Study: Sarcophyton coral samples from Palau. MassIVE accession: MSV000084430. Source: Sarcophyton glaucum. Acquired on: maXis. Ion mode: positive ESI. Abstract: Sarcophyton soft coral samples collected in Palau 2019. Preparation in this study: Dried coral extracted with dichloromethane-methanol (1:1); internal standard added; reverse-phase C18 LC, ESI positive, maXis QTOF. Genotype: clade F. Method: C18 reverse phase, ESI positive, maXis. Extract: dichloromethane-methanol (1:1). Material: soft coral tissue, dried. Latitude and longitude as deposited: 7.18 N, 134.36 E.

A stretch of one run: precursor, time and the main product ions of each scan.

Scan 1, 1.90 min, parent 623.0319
[623.0317 100]
[558.0149 26]
[541.0063 8]
[540.0042 83]
[477.9865 31]
[475.9903 17]
[457.9782 5]
[455.9834 15]
[415.9674 12]
[413.9709 12]
[393.9649 17]
[353.9480 4]
[351.9532 6]
[333.9398 4]
[331.9443 9]
[290.9153 4]
[289.9323 6]
[287.9362 4]

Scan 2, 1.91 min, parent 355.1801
[355.1796 100]
[353.2018 5]
[353.1661 6]
[339.1818 20]
[337.1693 23]
[241.0627 3]
[211.1329 4]
[197.1162 6]
[195.0996 3]
[177.0690 3]
[171.0968 3]
[161.1144 3]
[159.0975 4]
[145.0794 3]
[135.0938 3]
[133.0789 3]
[119.0627 3]
[107.0592 3]

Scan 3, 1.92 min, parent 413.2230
[413.2203 34]
[397.1938 7]
[396.2131 18]
[395.2146 100]
[369.2319 5]
[355.1787 19]
[353.1606 5]
[341.1709 4]
[337.1711 16]
[335.1531 4]
[247.0932 3]
[90.9484 4]

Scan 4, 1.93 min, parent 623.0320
[623.0317 100]
[558.0155 29]
[541.0063 11]
[540.0041 88]
[477.9859 33]
[475.9904 21]
[457.9785 7]
[455.9834 19]
[415.9675 13]
[413.9716 14]
[393.9642 22]
[353.9489 4]
[351.9525 8]
[333.9407 4]
[331.9444 9]
[329.9497 4]
[291.9290 4]
[289.9320 6]

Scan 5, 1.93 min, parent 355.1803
[355.1805 100]
[353.1963 5]
[339.1855 23]
[339.1493 3]
[338.1651 4]
[337.1678 19]
[337.1379 2]
[327.1833 5]
[327.1532 2]
[187.0933 3]
[181.0821 3]
[177.0757 4]
[149.0754 3]
[133.0784 4]
[130.9834 2]
[124.9477 2]
[123.0589 3]
[119.0638 3]

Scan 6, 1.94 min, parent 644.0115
[644.0080 100]
[602.0200 21]
[582.0114 11]
[415.2172 7]
[357.1922 13]
[355.1809 23]
[343.2101 8]
[342.1904 7]
[341.1978 48]
[340.1899 12]
[339.1860 45]
[329.1357 13]
[328.2227 11]
[327.2203 55]
[326.2096 22]
[325.2033 52]
[325.1604 9]
[323.1928 6]

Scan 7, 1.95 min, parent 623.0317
[623.0317 100]
[558.0153 28]
[541.0074 10]
[540.0040 86]
[478.9828 4]
[477.9856 33]
[475.9908 20]
[457.9794 5]
[455.9825 15]
[415.9665 12]
[413.9721 12]
[393.9641 20]
[373.9563 4]
[353.9476 4]
[351.9525 8]
[331.9443 9]
[329.9490 4]
[289.9320 6]

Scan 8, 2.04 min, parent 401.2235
[401.2232 100]
[399.2077 5]
[399.1725 1]
[397.9616 1]
[391.1777 1]
[385.1898 1]
[343.2104 1]
[342.2029 5]
[341.2002 21]
[339.1818 3]
[158.9076 1]
[133.9481 2]
[121.0788 1]
[115.9368 3]

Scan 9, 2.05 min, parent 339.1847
[339.1853 100]
[337.1673 6]
[208.9022 6]
[201.1104 6]
[181.0935 5]
[161.0408 6]
[157.0842 6]
[151.0889 7]
[148.9866 6]
[145.0760 7]
[144.9073 8]
[134.9811 6]
[133.0794 13]
[131.0646 7]
[119.0609 5]
[98.9590 6]
[93.0413 8]
[79.0248 7]

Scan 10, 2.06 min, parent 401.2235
[401.2234 100]
[399.2101 8]
[385.1880 1]
[343.2084 1]
[342.2054 6]
[341.2006 19]
[340.1864 1]
[339.1848 4]
[147.0605 1]
[145.0764 1]
[133.9477 2]
[115.9348 2]

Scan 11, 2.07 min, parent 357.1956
[357.1941 89]
[355.1801 100]
[341.1985 5]
[340.1873 7]
[339.1830 27]
[337.1670 11]
[253.1798 5]
[225.1125 6]
[201.1096 4]
[183.0994 5]
[159.0978 5]
[135.0579 4]
[133.0780 8]
[131.0629 8]
[123.0580 4]
[121.0768 4]
[119.0610 4]
[81.0396 4]

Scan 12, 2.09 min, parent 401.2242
[401.2231 100]
[399.2073 15]
[385.1858 1]
[342.2047 4]
[341.1998 14]
[341.1460 1]
[340.1879 2]
[339.1840 6]
[247.9196 1]
[232.9491 1]
[197.1190 1]
[187.1364 1]
[186.9468 1]
[147.0589 1]
[133.9483 1]
[115.9347 1]
[95.0584 1]
[93.0427 1]

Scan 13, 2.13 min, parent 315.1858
[211.1327 65]
[197.1153 72]
[187.0939 59]
[183.0979 63]
[173.0775 69]
[171.0972 67]
[169.0827 100]
[159.0969 78]
[159.0609 72]
[157.0805 71]
[155.0645 69]
[147.0955 58]
[145.0802 81]
[143.0648 61]
[133.0786 76]
[131.0627 93]
[121.0761 62]
[105.0446 97]

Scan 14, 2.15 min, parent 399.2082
[399.2078 100]
[341.1976 1]
[340.1878 2]
[339.1849 16]
[198.1683 1]
[133.9477 1]
[115.9339 1]

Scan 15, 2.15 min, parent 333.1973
[239.1294 53]
[211.1319 83]
[187.0936 56]
[183.0985 49]
[181.0831 63]
[173.0771 58]
[171.0976 60]
[169.0826 100]
[161.0765 50]
[159.0966 62]
[159.0597 73]
[157.0808 69]
[155.0645 69]
[145.0791 58]
[143.0639 64]
[131.0633 53]
[119.0620 52]
[105.0439 49]

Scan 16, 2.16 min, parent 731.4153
[401.2207 5]
[400.2111 12]
[399.2078 56]
[357.1951 14]
[356.1839 21]
[355.1805 100]

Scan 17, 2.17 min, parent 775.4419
[401.2207 11]
[400.2114 27]
[399.2079 100]

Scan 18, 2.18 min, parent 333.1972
[315.1838 96]
[187.0919 69]
[171.0972 78]
[169.0822 88]
[161.0750 74]
[159.0964 78]
[159.0601 74]
[157.0799 96]
[149.0744 68]
[147.0581 70]
[145.0798 89]
[143.0628 86]
[133.0778 93]
[131.0628 84]
[119.0617 100]
[111.0551 78]
[107.0599 63]
[105.0439 88]

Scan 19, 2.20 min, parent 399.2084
[399.2080 100]
[341.1999 3]
[341.1661 1]
[340.1872 3]
[339.1839 20]
[197.1187 1]
[159.0976 1]
[157.0805 1]
[143.0639 1]
[133.9462 1]
[115.9347 1]
[109.0765 1]

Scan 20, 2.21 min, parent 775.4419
[402.2257 6]
[401.2220 20]
[400.2083 20]
[399.2083 100]
[389.2255 5]
[387.2086 5]
[355.1795 4]

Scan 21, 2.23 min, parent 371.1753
[371.1742 26]
[369.1967 4]
[355.1810 9]
[353.1720 3]
[339.1481 5]
[327.1815 3]
[313.1359 4]
[297.9811 4]
[297.1287 14]
[296.1280 100]
[247.9193 7]
[230.0775 4]
[213.1089 4]
[198.0852 39]
[157.0800 4]
[133.0793 4]
[131.0643 3]
[93.0431 3]

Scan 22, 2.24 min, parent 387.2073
[387.2059 100]
[385.1963 10]
[385.1529 5]
[371.2171 6]
[371.1848 8]
[359.1803 6]
[358.2020 6]
[357.1935 23]
[357.1560 8]
[355.1853 6]
[341.1681 7]
[340.1891 11]
[339.1841 78]
[325.2031 7]
[309.1418 5]
[219.0866 5]
[195.0571 6]
[131.0619 5]

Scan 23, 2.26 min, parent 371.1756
[371.1767 93]
[355.9443 7]
[355.1809 14]
[297.1320 9]
[296.1285 100]
[271.9173 7]
[247.9207 11]
[230.0776 9]
[203.0861 11]
[198.0845 46]
[191.0535 7]
[183.1035 7]
[176.0635 6]
[161.1149 6]
[157.0822 9]
[146.0503 8]
[131.0657 6]
[100.9453 7]

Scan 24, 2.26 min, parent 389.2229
[389.2230 100]
[387.2087 36]
[387.1696 21]
[369.2033 6]
[360.1755 4]
[357.2011 17]
[340.1884 14]
[339.1828 45]
[329.1730 4]
[313.1286 4]
[309.1396 4]
[291.9201 5]
[205.0652 5]
[199.0523 4]
[173.0760 4]
[159.1012 5]
[157.0818 5]
[121.0787 7]

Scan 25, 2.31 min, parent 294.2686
[294.2685 100]
[217.1821 4]
[175.1288 5]
[162.1169 2]
[161.1129 21]
[147.0959 8]
[135.0947 4]
[133.0784 7]
[123.0929 5]
[121.0775 4]
[119.0612 11]
[113.0717 5]
[109.0750 5]
[107.0605 4]
[105.0440 9]
[95.0579 4]
[85.0368 10]
[81.0413 6]

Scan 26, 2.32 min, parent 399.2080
[399.2073 100]
[397.1947 1]
[358.1969 2]
[356.1938 1]
[355.1806 2]
[341.1989 3]
[340.1877 7]
[339.1848 30]
[279.0807 1]
[199.1300 1]
[194.9192 1]
[161.1122 1]
[159.0953 1]
[157.0877 1]
[155.0671 1]
[149.0750 1]
[133.9461 1]
[115.9357 3]

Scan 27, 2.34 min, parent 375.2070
[375.2060 100]
[373.1921 72]
[358.1972 14]
[357.1972 78]
[355.1831 14]
[299.1883 12]
[297.1366 10]
[215.1256 14]
[197.1141 13]
[195.1001 12]
[185.1136 21]
[183.0999 13]
[171.0978 10]
[169.0814 16]
[159.0966 17]
[145.0798 13]
[135.0927 10]
[131.0638 13]

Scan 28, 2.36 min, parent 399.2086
[399.2083 100]
[397.1945 4]
[383.2102 1]
[373.1615 2]
[357.1959 2]
[341.2012 6]
[340.1868 6]
[339.1842 28]
[331.9437 1]
[269.9284 1]
[159.0954 1]
[155.0718 2]
[147.0972 1]
[133.9468 4]
[132.9471 2]
[131.0622 2]
[117.0450 1]
[115.9347 4]

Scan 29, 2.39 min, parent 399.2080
[399.2079 100]
[397.1955 2]
[357.1957 4]
[341.1978 5]
[341.1301 1]
[340.1865 5]
[339.1845 29]
[303.1486 1]
[247.9241 2]
[243.9251 1]
[197.1160 2]
[165.0441 2]
[151.9627 2]
[143.0636 1]
[133.9490 5]
[117.9367 1]
[115.9349 5]
[105.0471 1]

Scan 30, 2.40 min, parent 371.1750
[371.1745 100]
[369.3156 6]
[369.2130 6]
[369.1665 7]
[355.1756 9]
[353.1602 10]
[337.1773 8]
[327.1470 10]
[297.9844 6]
[287.9349 5]
[283.1552 5]
[269.9257 7]
[185.1170 5]
[159.0635 5]
[151.0539 5]
[133.0781 6]
[120.9530 5]
[58.9287 8]

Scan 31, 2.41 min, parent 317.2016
[197.1160 78]
[183.0985 72]
[171.0979 72]
[169.0825 75]
[159.0960 77]
[157.0809 100]
[155.0653 58]
[147.0955 74]
[145.0795 92]
[143.0631 83]
[133.0783 98]
[131.0624 65]
[121.0769 73]
[119.0617 93]
[107.0594 57]
[105.0439 87]
[93.0429 63]
[91.0272 50]

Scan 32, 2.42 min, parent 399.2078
[399.2072 100]
[397.1850 1]
[371.1809 2]
[367.1473 3]
[358.1971 2]
[357.1965 9]
[341.1967 4]
[341.1620 3]
[340.1848 8]
[339.1835 33]
[331.9468 1]
[246.9031 2]
[223.1285 1]
[171.0952 3]
[167.0049 2]
[133.9490 3]
[115.9343 6]
[105.0438 2]

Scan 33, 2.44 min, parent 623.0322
[623.0322 100]
[558.0155 30]
[541.0060 10]
[540.0047 92]
[478.9843 4]
[477.9860 36]
[475.9902 21]
[457.9784 5]
[455.9828 18]
[415.9674 13]
[413.9715 12]
[393.9648 21]
[373.9577 5]
[351.9516 8]
[331.9451 11]
[291.9282 4]
[290.9166 4]
[289.9331 6]

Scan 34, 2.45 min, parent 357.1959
[357.1964 100]
[355.1796 29]
[342.2054 7]
[341.1998 35]
[340.1860 10]
[339.1843 96]
[337.1719 6]
[197.1127 11]
[169.0800 7]
[161.0775 5]
[159.0954 9]
[157.0801 7]
[145.0783 17]
[143.0649 6]
[133.0811 5]
[131.0644 10]
[109.0770 5]
[105.0430 8]

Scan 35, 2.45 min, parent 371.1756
[371.1763 100]
[369.3195 8]
[369.1979 12]
[355.9401 9]
[355.1783 19]
[353.1658 21]
[327.1463 13]
[297.9779 7]
[287.1125 7]
[273.0936 7]
[247.9154 16]
[223.1329 7]
[215.0925 9]
[159.0981 12]
[159.0618 14]
[157.0839 7]
[143.0619 8]
[120.9544 8]

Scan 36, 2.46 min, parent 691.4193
[387.2117 3]
[375.2058 4]
[375.1758 4]
[373.1910 12]
[372.1796 4]
[371.1767 9]
[361.2249 5]
[360.2156 17]
[359.2125 100]
[358.1983 22]
[357.1963 80]
[356.1822 6]
[355.2161 9]
[355.1806 27]
[341.1982 8]
[340.1846 3]
[339.1841 13]

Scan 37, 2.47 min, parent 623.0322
[623.0316 100]
[558.0148 27]
[541.0074 8]
[540.0046 80]
[478.9819 4]
[477.9853 33]
[475.9906 18]
[457.9784 5]
[455.9836 16]
[415.9675 11]
[413.9718 12]
[393.9641 17]
[351.9521 7]
[331.9449 9]
[289.9327 5]

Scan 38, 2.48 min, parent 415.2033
[415.2027 100]
[413.2172 13]
[397.1967 8]
[395.2133 9]
[371.1458 6]
[358.1958 6]
[357.1927 29]
[356.1779 10]
[355.1801 83]
[353.1659 15]
[339.1824 9]
[337.1705 28]
[217.0674 5]
[209.1154 7]
[176.0651 6]
[145.0854 4]
[119.0623 5]
[80.9197 4]

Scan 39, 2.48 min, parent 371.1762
[371.1774 100]
[369.3176 13]
[369.2010 16]
[369.1598 12]
[355.1818 44]
[353.1687 13]
[337.1720 15]
[326.1340 12]
[325.1321 13]
[247.9206 16]
[239.1340 15]
[197.1150 13]
[171.0993 16]
[145.0806 12]
[143.0625 12]
[133.0803 12]
[116.0408 11]
[93.0412 14]

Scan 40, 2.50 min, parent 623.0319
[623.0317 100]
[558.0160 26]
[541.0076 10]
[540.0039 81]
[477.9860 30]
[475.9901 15]
[457.9793 4]
[455.9836 15]
[415.9673 12]
[413.9714 12]
[393.9640 18]
[353.9484 4]
[351.9521 7]
[331.9448 10]
[289.9330 5]
[269.9246 4]

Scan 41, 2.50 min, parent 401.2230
[401.2229 100]
[399.2086 9]
[383.1774 2]
[357.1924 1]
[343.2182 1]
[342.2032 3]
[341.2006 15]
[340.1931 1]
[339.1851 4]
[214.9014 1]
[199.1317 1]
[197.1141 1]
[193.0668 1]
[185.1151 1]
[157.0817 1]
[133.9478 1]
[121.0785 1]
[115.9358 1]

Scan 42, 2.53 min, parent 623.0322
[623.0313 100]
[558.0153 27]
[541.0073 9]
[540.0038 86]
[478.9846 4]
[477.9857 29]
[475.9893 17]
[457.9785 5]
[455.9830 13]
[415.9667 9]
[413.9713 11]
[393.9638 18]
[351.9514 6]
[331.9451 7]
[289.9319 6]

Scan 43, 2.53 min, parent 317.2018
[215.1294 50]
[197.1151 93]
[187.1306 55]
[183.0978 62]
[171.0973 68]
[159.0960 100]
[157.0815 78]
[155.0661 57]
[147.0951 85]
[145.0800 95]
[143.0633 82]
[133.0784 74]
[131.0620 81]
[121.0773 56]
[119.0615 94]
[107.0599 70]
[105.0438 86]
[93.0425 48]

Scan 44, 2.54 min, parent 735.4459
[417.2177 3]
[403.2287 4]
[402.2275 24]
[401.2239 100]
[399.2068 4]
[360.2134 5]
[359.2118 18]
[357.1948 10]
[355.1799 4]

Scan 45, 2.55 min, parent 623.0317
[623.0324 100]
[558.0152 28]
[541.0068 9]
[540.0043 84]
[477.9856 33]
[475.9899 18]
[457.9783 6]
[455.9841 19]
[415.9665 11]
[413.9706 12]
[395.9610 4]
[393.9647 20]
[373.9567 4]
[351.9541 7]
[331.9447 10]
[291.9282 4]
[289.9316 6]
[269.9245 4]

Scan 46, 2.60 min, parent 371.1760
[371.1760 100]
[369.3225 5]
[369.1897 3]
[369.1589 5]
[355.1797 10]
[353.1560 4]
[329.1595 3]
[297.9810 2]
[272.0961 2]
[271.9193 3]
[180.0788 2]
[155.0634 2]
[149.0741 2]
[145.0784 3]
[135.0558 2]
[133.0786 2]
[133.0402 4]
[119.0594 2]

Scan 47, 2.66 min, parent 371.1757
[371.1762 100]
[369.3169 4]
[369.1619 4]
[355.1786 8]
[354.1641 3]
[353.1634 14]
[327.1837 3]
[313.1306 6]
[296.1245 4]
[287.1140 4]
[197.1140 3]
[155.0692 3]
[145.0777 3]
[143.0616 3]
[120.9525 4]
[119.0612 5]
[107.0613 3]
[93.0435 3]

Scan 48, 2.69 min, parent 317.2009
[199.1322 37]
[197.1157 46]
[183.0990 37]
[171.0980 53]
[169.0818 47]
[161.0763 38]
[159.0968 78]
[159.0604 44]
[157.0815 44]
[147.0956 55]
[145.0798 76]
[143.0638 47]
[133.0786 70]
[131.0624 73]
[119.0612 60]
[107.0598 55]
[105.0439 100]
[93.0424 41]

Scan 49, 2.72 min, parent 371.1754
[371.1749 100]
[369.3196 9]
[369.1591 15]
[355.1828 41]
[353.1619 7]
[341.1629 9]
[337.1716 6]
[313.9379 6]
[313.1285 6]
[247.9221 9]
[229.9057 6]
[197.1162 6]
[195.0988 7]
[145.0788 7]
[133.0778 7]
[131.0629 6]
[120.9523 7]
[105.0433 10]

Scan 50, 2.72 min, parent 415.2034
[415.2038 100]
[413.1887 39]
[399.1988 20]
[398.1997 10]
[397.1934 43]
[395.1767 13]
[358.1955 19]
[357.1964 95]
[356.1826 15]
[355.1764 48]
[353.1619 37]
[339.1848 39]
[337.1668 34]
[335.1532 19]
[327.1603 11]
[321.1712 16]
[157.0807 14]
[135.0594 12]

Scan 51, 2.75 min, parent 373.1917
[373.1909 100]
[371.1761 13]
[355.1794 13]
[271.9216 4]
[269.1742 3]
[209.1141 4]
[197.1150 3]
[195.1006 5]
[171.1000 4]
[169.0841 4]
[163.0554 3]
[157.0809 4]
[155.0651 3]
[145.0794 9]
[143.0636 4]
[133.0777 5]
[119.0588 4]
[105.0440 4]

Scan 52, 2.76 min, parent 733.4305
[401.2205 9]
[400.2117 27]
[399.2076 100]
[359.2131 6]
[358.1991 4]
[357.1951 15]
[356.1820 3]
[355.1792 14]

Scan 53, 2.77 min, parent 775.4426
[415.2035 3]
[402.2286 4]
[401.2223 19]
[400.2112 25]
[399.2078 100]

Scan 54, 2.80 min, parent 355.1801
[355.1799 100]
[353.1955 3]
[353.1652 3]
[340.1833 1]
[339.1871 12]
[338.1740 4]
[337.1691 30]
[295.1161 2]
[215.1277 2]
[197.1152 2]
[185.0779 2]
[181.0870 2]
[157.0818 2]
[146.0850 1]
[145.0798 2]
[128.0373 2]
[119.0614 2]
[105.0435 3]

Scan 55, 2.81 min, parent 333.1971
[333.1970 54]
[171.0975 10]
[169.0819 12]
[161.0761 11]
[159.0968 15]
[157.0818 15]
[149.0755 24]
[147.0955 18]
[145.0800 17]
[143.0641 11]
[136.0624 10]
[135.0580 100]
[133.0783 15]
[131.0631 11]
[123.0564 31]
[119.0619 17]
[107.0603 15]
[105.0440 19]

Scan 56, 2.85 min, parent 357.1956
[357.1956 100]
[355.1805 13]
[341.1971 2]
[340.1876 2]
[339.1829 14]
[338.1721 1]
[337.1701 2]
[329.1999 1]
[181.0832 1]
[171.0971 1]
[169.0822 1]
[157.0774 1]
[149.0760 1]
[147.0959 1]
[131.0627 1]
[105.0452 1]
[95.0594 1]
[91.0283 1]

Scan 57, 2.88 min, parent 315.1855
[209.1152 44]
[197.1152 66]
[187.0932 47]
[183.0984 59]
[181.0829 59]
[171.0976 60]
[169.0816 60]
[159.0957 51]
[157.0803 74]
[155.0652 48]
[149.0746 70]
[147.0953 79]
[145.0802 71]
[143.0631 55]
[133.0785 79]
[131.0627 63]
[119.0615 67]
[105.0437 100]

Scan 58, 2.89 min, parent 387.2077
[387.2074 100]
[385.1911 11]
[371.1781 3]
[357.1919 3]
[355.1798 13]
[355.1405 5]
[343.1740 3]
[341.1683 4]
[339.1831 9]
[331.1817 3]
[329.1646 6]
[187.0951 4]
[183.1001 6]
[180.0708 4]
[157.0848 3]
[135.0944 4]
[105.0457 4]
[95.0593 3]

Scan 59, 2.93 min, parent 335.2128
[317.2010 57]
[197.1161 57]
[191.1269 53]
[187.0936 54]
[175.0922 57]
[173.0770 56]
[171.0981 69]
[169.0832 71]
[159.0964 74]
[149.0758 94]
[145.0796 92]
[143.0634 82]
[133.0780 88]
[131.0629 64]
[121.0775 55]
[119.0622 82]
[105.0441 100]
[93.0427 55]

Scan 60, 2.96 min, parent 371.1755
[369.3201 16]
[369.1598 34]
[355.1808 58]
[353.1903 21]
[353.1674 22]
[340.1902 16]
[339.1839 100]
[339.1465 67]
[296.1238 20]
[295.1196 17]
[247.9223 18]
[205.0711 17]
[199.1338 15]
[157.0821 25]
[145.0809 15]
[143.0652 23]
[133.0791 22]
[119.0612 21]

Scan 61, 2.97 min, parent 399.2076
[399.2075 100]
[397.1933 1]
[358.2084 1]
[357.1967 1]
[341.1979 2]
[340.1880 3]
[339.1852 23]
[337.1703 1]
[289.1016 1]
[199.0505 1]
[197.1155 1]
[173.0749 1]
[145.0829 1]
[143.0642 1]
[133.0778 1]
[115.9349 1]
[105.0449 1]
[97.0401 1]

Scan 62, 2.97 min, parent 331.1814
[211.0959 30]
[199.0948 31]
[195.0991 30]
[173.0776 100]
[171.0966 35]
[169.0819 44]
[161.0757 34]
[159.0959 36]
[157.0814 38]
[155.0643 37]
[149.0747 68]
[145.0795 63]
[143.0650 32]
[133.0801 33]
[131.0634 33]
[119.0617 56]
[107.0597 37]
[105.0448 56]

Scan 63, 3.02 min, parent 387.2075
[387.2068 100]
[385.1919 26]
[385.1547 11]
[371.2099 2]
[369.1931 5]
[359.1782 3]
[357.1939 2]
[355.1427 2]
[345.1925 2]
[341.1621 4]
[339.1834 3]
[327.1459 2]
[231.1195 2]
[217.0675 3]
[211.0509 2]
[177.1082 2]
[145.0806 2]
[143.0598 2]

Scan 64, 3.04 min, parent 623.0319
[623.0317 100]
[558.0162 27]
[541.0073 9]
[540.0043 85]
[477.9860 34]
[475.9901 18]
[457.9788 5]
[455.9832 14]
[415.9665 11]
[413.9711 10]
[395.9602 4]
[393.9640 17]
[351.9525 8]
[331.9453 8]
[289.9337 4]

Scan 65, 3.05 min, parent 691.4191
[371.1757 3]
[359.2102 15]
[358.1997 22]
[357.1952 100]
[356.1846 7]
[355.1809 27]
[341.1993 4]
[340.1889 3]
[339.1844 17]

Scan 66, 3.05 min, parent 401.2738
[399.2082 100]
[385.1890 3]
[373.1915 4]
[371.1734 5]
[359.2095 4]
[358.1965 4]
[357.1948 8]
[343.2143 6]
[341.1975 12]
[341.1698 5]
[340.1866 14]
[339.1853 38]
[159.0961 5]
[135.0584 3]
[133.9503 4]
[115.9361 7]
[107.0597 4]

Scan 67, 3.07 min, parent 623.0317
[623.0323 100]
[558.0144 24]
[541.0057 8]
[540.0038 78]
[477.9857 29]
[475.9900 17]
[457.9807 5]
[455.9835 14]
[415.9670 11]
[413.9710 11]
[393.9648 14]
[351.9512 6]
[331.9456 7]
[290.9169 4]
[289.9327 5]

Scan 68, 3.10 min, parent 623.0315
[623.0315 100]
[558.0143 23]
[541.0092 7]
[540.0041 78]
[477.9860 26]
[475.9905 15]
[457.9787 4]
[455.9836 14]
[415.9672 10]
[413.9708 10]
[393.9646 14]
[351.9508 5]
[331.9450 7]
[289.9331 4]

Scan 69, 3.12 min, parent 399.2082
[399.2079 100]
[397.1920 3]
[355.1790 1]
[341.2001 1]
[340.1881 3]
[339.1839 20]
[119.0618 1]
[115.9358 1]

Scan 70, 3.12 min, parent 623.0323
[623.0317 100]
[558.0155 26]
[541.0078 9]
[540.0040 85]
[477.9854 31]
[475.9892 17]
[457.9796 5]
[455.9832 16]
[415.9676 12]
[413.9719 11]
[393.9648 17]
[351.9523 6]
[331.9453 9]
[289.9331 5]

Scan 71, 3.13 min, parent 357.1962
[357.1964 100]
[355.1806 52]
[339.1843 27]
[201.1479 8]
[171.0999 8]
[169.0830 12]
[159.0960 15]
[157.0810 12]
[147.0957 8]
[147.0593 10]
[145.0790 15]
[143.0634 9]
[133.0779 8]
[131.0615 10]
[121.0769 9]
[119.0617 10]
[117.0457 8]
[105.0434 11]

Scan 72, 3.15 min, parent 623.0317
[623.0324 100]
[558.0159 27]
[541.0060 10]
[540.0048 82]
[478.9842 4]
[477.9858 30]
[475.9902 20]
[457.9789 5]
[455.9835 16]
[415.9666 13]
[413.9720 13]
[395.9595 4]
[393.9647 20]
[353.9475 4]
[351.9520 7]
[331.9444 9]
[291.9269 4]
[289.9322 5]

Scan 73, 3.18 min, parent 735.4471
[403.2314 4]
[402.2272 26]
[401.2235 100]
[400.2112 4]
[399.2080 15]
[359.2087 5]
[358.1990 12]
[357.1958 48]
[355.1793 10]
[339.1838 4]

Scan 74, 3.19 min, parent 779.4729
[403.2340 5]
[402.2279 31]
[401.2236 100]
[400.2121 5]
[399.2072 17]
[385.1931 9]
